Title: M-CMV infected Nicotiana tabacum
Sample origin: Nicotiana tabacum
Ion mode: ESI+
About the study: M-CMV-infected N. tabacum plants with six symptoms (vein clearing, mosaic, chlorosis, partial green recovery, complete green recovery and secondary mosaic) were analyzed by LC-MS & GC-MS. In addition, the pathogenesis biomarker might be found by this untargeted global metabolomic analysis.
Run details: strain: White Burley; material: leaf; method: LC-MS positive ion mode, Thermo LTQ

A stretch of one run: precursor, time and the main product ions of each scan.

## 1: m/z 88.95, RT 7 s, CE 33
- (60.79 22)
- (88.94 100)

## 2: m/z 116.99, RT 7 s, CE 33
- (60.89 40)
- (69.87 10)
- (73.29 6)
- (83.84 100)
- (84.83 18)
- (87.97 6)
- (98.15 17)
- (98.83 45)
- (99.95 14)
- (117.03 60)

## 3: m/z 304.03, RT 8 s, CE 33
- (199.14 22)
- (285.81 7)
- (286.86 100)

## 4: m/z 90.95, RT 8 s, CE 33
- (60.97 2)
- (61.80 1)
- (72.82 19)
- (90.96 100)

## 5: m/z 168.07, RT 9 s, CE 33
- (120.97 20)
- (122.03 15)
- (123.00 4)
- (134.86 6)
- (138.96 8)
- (139.94 9)
- (149.08 26)
- (149.89 100)
- (151.08 44)
- (168.03 5)

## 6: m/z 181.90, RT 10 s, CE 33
- (132.97 51)
- (134.02 100)
- (135.05 39)
- (135.96 6)
- (161.90 3)
- (163.24 13)
- (163.96 24)
- (165.00 4)

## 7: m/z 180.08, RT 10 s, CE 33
- (122.99 3)
- (131.91 9)
- (132.99 59)
- (133.98 58)
- (134.94 17)
- (147.01 3)
- (151.02 5)
- (160.96 12)
- (161.98 13)
- (163.11 100)

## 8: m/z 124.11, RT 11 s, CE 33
- (67.78 6)
- (106.22 7)
- (106.87 100)
- (123.93 41)

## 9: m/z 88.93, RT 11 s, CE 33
- (60.93 19)
- (71.01 1)
- (88.82 100)

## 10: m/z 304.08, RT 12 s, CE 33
- (198.99 19)
- (285.92 10)
- (286.82 100)

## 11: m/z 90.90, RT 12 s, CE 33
- (61.08 1)
- (61.78 2)
- (72.38 4)
- (73.04 12)
- (74.89 1)
- (90.80 100)

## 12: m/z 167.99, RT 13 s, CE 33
- (120.88 25)
- (122.00 12)
- (123.04 6)
- (134.95 5)
- (139.10 8)
- (140.09 12)
- (149.00 30)
- (149.92 100)
- (151.08 53)
- (168.11 4)

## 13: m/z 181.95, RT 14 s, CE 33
- (132.97 48)
- (134.06 100)
- (135.05 39)
- (136.04 5)
- (161.95 3)
- (163.13 9)
- (163.96 29)
- (165.05 6)

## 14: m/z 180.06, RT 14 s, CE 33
- (122.80 5)
- (131.90 10)
- (132.99 59)
- (133.99 63)
- (134.96 17)
- (151.11 5)
- (160.98 13)
- (162.00 14)
- (163.08 100)
- (180.08 4)

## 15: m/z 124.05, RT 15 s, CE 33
- (67.90 6)
- (106.93 100)
- (123.90 38)

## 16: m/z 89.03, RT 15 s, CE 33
- (60.81 22)
- (88.89 100)

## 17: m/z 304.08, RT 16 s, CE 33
- (199.16 20)
- (286.79 100)

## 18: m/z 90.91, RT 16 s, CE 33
- (60.90 1)
- (61.91 2)
- (62.91 1)
- (72.84 12)
- (74.91 1)
- (90.79 100)

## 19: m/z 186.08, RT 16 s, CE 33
- (94.98 20)
- (104.02 11)
- (109.99 29)
- (139.06 11)
- (143.02 14)
- (157.05 21)
- (167.04 75)
- (168.12 54)
- (169.10 100)
- (169.92 62)

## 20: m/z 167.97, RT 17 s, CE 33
- (120.95 29)
- (122.11 12)
- (122.93 5)
- (134.90 4)
- (138.88 6)
- (140.02 10)
- (148.98 30)
- (149.90 100)
- (151.01 54)
- (167.93 4)

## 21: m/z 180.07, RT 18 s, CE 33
- (131.91 7)
- (133.01 43)
- (134.00 49)
- (134.98 15)
- (151.04 5)
- (160.92 10)
- (161.98 13)
- (163.10 100)

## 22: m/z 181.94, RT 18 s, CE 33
- (132.98 56)
- (133.97 100)
- (135.00 45)
- (135.95 7)
- (162.00 4)
- (163.15 9)
- (163.95 24)
- (165.12 5)

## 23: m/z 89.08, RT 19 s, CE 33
- (60.81 22)
- (88.88 100)

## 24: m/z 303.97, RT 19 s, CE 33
- (111.04 3)
- (199.11 27)
- (285.52 4)
- (286.27 17)
- (286.90 100)

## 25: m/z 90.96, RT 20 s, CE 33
- (61.07 2)
- (61.89 2)
- (62.95 1)
- (72.91 14)
- (90.83 100)

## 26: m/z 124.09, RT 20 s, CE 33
- (67.85 7)
- (107.03 100)
- (123.89 37)

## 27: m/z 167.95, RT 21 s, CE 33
- (120.96 37)
- (121.91 18)
- (122.89 6)
- (134.97 7)
- (139.01 12)
- (140.05 12)
- (149.16 51)
- (149.99 100)
- (151.06 59)
- (167.93 5)

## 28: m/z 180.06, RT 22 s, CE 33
- (123.13 3)
- (132.00 9)
- (133.02 52)
- (133.92 54)
- (134.92 17)
- (151.06 4)
- (160.99 11)
- (162.08 13)
- (163.07 100)
- (180.12 4)

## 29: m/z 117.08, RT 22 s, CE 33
- (60.98 60)
- (70.08 11)
- (83.88 100)
- (84.97 19)
- (87.89 15)
- (89.02 12)
- (97.91 19)
- (98.90 52)
- (99.85 16)
- (116.94 65)

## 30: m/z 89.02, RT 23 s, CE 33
- (60.95 18)
- (88.93 100)
